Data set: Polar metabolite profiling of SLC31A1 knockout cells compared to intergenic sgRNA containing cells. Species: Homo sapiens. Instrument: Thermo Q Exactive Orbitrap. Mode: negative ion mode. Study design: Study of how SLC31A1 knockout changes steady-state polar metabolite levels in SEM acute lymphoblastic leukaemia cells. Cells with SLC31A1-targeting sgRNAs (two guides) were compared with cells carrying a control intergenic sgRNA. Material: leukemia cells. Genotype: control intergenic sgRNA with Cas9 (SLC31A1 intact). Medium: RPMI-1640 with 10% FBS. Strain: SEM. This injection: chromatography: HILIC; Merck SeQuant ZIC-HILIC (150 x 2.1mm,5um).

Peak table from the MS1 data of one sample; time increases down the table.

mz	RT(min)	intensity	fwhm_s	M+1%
850.615	1.63	2.6e5	8	-
395.263	1.63	2.1e5	12	-
235.121	1.63	1.8e5	13	-
777.568	1.63	1.8e5	13	-
778.570	1.63	1.8e5	7	-
870.592	1.65	9.6e5	24	-
818.560	1.65	9.1e5	24	51
323.169	1.65	7.7e5	14	-
686.425	1.65	5.9e5	7	36
866.561	1.65	5.0e5	13	-
844.578	1.65	5.0e5	17	56
843.565	1.65	4.1e5	18	-
672.407	1.65	3.8e5	5	-
700.440	1.65	3.6e5	6	38
285.270	1.65	2.6e5	9	-
717.530	1.65	2.3e5	5	-
848.609	1.66	1.8e6	47	-
269.248	1.66	1.1e6	14	-
183.012	1.66	9.4e5	13	-
298.943	1.66	6.2e5	9	-
265.148	1.66	6.0e5	11	-
552.272	1.66	4.4e5	21	-
872.606	1.66	4.2e5	22	-
318.980	1.66	3.3e5	9	-
337.185	1.66	2.7e5	6	-
79.957	1.66	1.7e5	10	-
798.253	1.68	1.8e6	9	43
763.209	1.68	6.8e5	14	-
764.569	1.68	6.2e5	30	-
860.616	1.68	5.1e5	22	54
150.014	1.68	4.1e5	11	-
806.596	1.68	2.7e5	9	-
284.267	1.70	1.6e6	15	-
528.272	1.70	1.3e6	18	-
281.249	1.70	1.2e6	13	-
268.983	1.70	7.6e5	8	-
179.017	1.70	7.4e5	14	-
283.137	1.70	6.9e5	9	-
122.991	1.70	5.5e5	9	-
327.164	1.70	5.4e5	7	-
